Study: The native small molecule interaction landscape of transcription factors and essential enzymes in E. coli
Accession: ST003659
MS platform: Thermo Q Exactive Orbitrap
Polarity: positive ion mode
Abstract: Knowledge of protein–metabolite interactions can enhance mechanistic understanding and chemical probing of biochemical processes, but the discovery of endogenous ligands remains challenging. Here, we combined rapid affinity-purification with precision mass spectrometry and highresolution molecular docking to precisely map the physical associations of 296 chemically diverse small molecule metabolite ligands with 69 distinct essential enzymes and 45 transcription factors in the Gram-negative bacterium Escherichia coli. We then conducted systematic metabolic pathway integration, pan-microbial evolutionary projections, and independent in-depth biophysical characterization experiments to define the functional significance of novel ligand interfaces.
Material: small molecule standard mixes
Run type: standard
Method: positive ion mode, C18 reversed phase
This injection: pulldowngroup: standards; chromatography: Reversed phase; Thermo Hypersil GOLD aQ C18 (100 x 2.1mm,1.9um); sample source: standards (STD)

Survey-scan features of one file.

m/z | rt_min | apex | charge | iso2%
449.257 | 5.14 | 8.7e4 | - | -
211.148 | 5.14 | 8.5e4 | - | -
431.189 | 5.14 | 8.3e4 | - | -
159.117 | 5.14 | 8.1e4 | - | -
229.159 | 5.14 | 7.9e4 | - | -
187.148 | 5.14 | 7.9e4 | - | -
289.216 | 5.14 | 7.6e4 | - | -
451.214 | 5.14 | 7.4e4 | - | -
593.149 | 5.14 | 7.3e4 | - | -
465.185 | 5.14 | 7.2e4 | - | -
409.182 | 5.14 | 6.9e4 | - | -
543.152 | 5.14 | 6.8e4 | - | -
225.164 | 5.14 | 6.7e4 | - | -
173.132 | 5.14 | 6.6e4 | - | -
259.169 | 5.14 | 6.4e4 | - | -
259.206 | 5.14 | 6.4e4 | - | -
393.300 | 5.14 | 6.3e4 | - | -
257.226 | 5.14 | 6.3e4 | - | -
177.127 | 5.14 | 6.0e4 | - | -
307.225 | 5.14 | 5.8e4 | - | -
446.224 | 5.14 | 5.6e4 | - | -
525.233 | 5.14 | 5.3e4 | - | -
243.174 | 5.14 | 5.1e4 | - | -
183.138 | 5.14 | 5.0e4 | - | -
177.164 | 5.14 | 5.0e4 | - | -
203.143 | 5.14 | 4.9e4 | - | -
344.228 | 5.14 | 4.8e4 | - | -
408.311 | 5.14 | 4.5e4 | - | -
283.226 | 5.14 | 4.4e4 | - | -
433.280 | 5.14 | 4.3e4 | - | -
583.120 | 5.14 | 4.2e4 | - | -
233.190 | 5.14 | 4.0e4 | - | -
283.205 | 5.14 | 3.9e4 | - | -
325.256 | 5.14 | 3.7e4 | - | -
205.159 | 5.14 | 3.4e4 | - | -
183.175 | 5.14 | 3.2e4 | - | -
249.221 | 5.14 | 3.1e4 | - | -
153.128 | 5.14 | 3.0e4 | - | -
290.160 | 5.14 | 3.0e4 | - | -
211.095 | 5.14 | 2.9e4 | - | -
245.100 | 5.14 | 2.8e4 | - | -
305.210 | 5.14 | 2.7e4 | - | -
387.146 | 5.15 | 1.6e5 | - | -
304.248 | 5.15 | 1.3e5 | - | -
409.257 | 5.15 | 4.3e4 | - | -
395.278 | 5.15 | 3.8e4 | - | -
240.232 | 5.15 | 3.5e4 | - | -
467.876 | 5.15 | 2.8e4 | - | -
379.284 | 5.15 | 2.8e4 | - | -
279.232 | 5.17 | 2.0e5 | 1 | -
358.196 | 5.17 | 1.5e5 | - | -
329.160 | 5.17 | 1.4e5 | - | -
298.347 | 5.17 | 7.8e4 | - | -
226.159 | 5.17 | 6.4e4 | - | -
437.226 | 5.17 | 5.7e4 | - | -
235.206 | 5.19 | 7.2e4 | - | -
361.223 | 5.19 | 4.7e4 | - | -
409.294 | 5.19 | 3.2e4 | - | -
245.175 | 5.19 | 3.2e4 | - | -
291.159 | 5.19 | 2.2e4 | - | -
171.063 | 5.20 | 3.4e4 | - | -
363.197 | 5.20 | 2.0e4 | - | -
738.443 | 5.22 | 1.5e5 | - | -
298.274 | 5.22 | 4.2e4 | - | -
209.060 | 5.22 | 2.4e4 | - | -
272.855 | 5.22 | 1.9e4 | - | -
279.094 | 5.24 | 2.7e4 | - | -
328.321 | 5.24 | 2.5e4 | - | -
363.252 | 5.24 | 2.1e4 | - | -
367.247 | 5.24 | 2.1e4 | - | -
435.310 | 5.24 | 2.0e4 | - | -
381.263 | 5.24 | 1.9e4 | - | -
282.884 | 5.26 | 4.0e4 | - | -
390.285 | 5.26 | 3.6e4 | - | -
226.098 | 5.26 | 3.5e4 | - | -
270.280 | 5.26 | 2.6e4 | - | -
309.132 | 5.26 | 1.8e4 | - | -
308.295 | 5.28 | 5.0e4 | - | -
423.309 | 5.28 | 2.6e4 | - | -
324.290 | 5.30 | 5.7e4 | - | -
223.206 | 5.30 | 5.6e4 | - | -
354.337 | 5.30 | 5.1e4 | - | -
372.348 | 5.30 | 4.5e4 | - | -
316.285 | 5.30 | 3.3e4 | - | -
405.264 | 5.30 | 2.7e4 | - | -
317.174 | 5.30 | 2.1e4 | - | -
766.439 | 5.32 | 5.7e4 | - | -
321.205 | 5.32 | 2.0e4 | - | -
311.147 | 5.32 | 1.9e4 | - | -
329.175 | 5.32 | 1.7e4 | - | -
371.327 | 5.33 | 1.3e5 | 1 | -
253.216 | 5.33 | 1.2e5 | - | -
268.264 | 5.33 | 6.8e4 | - | -
225.222 | 5.33 | 5.8e4 | - | -
354.271 | 5.33 | 2.3e4 | - | -
385.204 | 5.33 | 1.9e4 | - | -
273.116 | 5.35 | 4.9e4 | - | -
397.332 | 5.35 | 3.3e4 | - | -
387.322 | 5.37 | 6.9e4 | - | -
287.131 | 5.37 | 3.5e4 | - | -
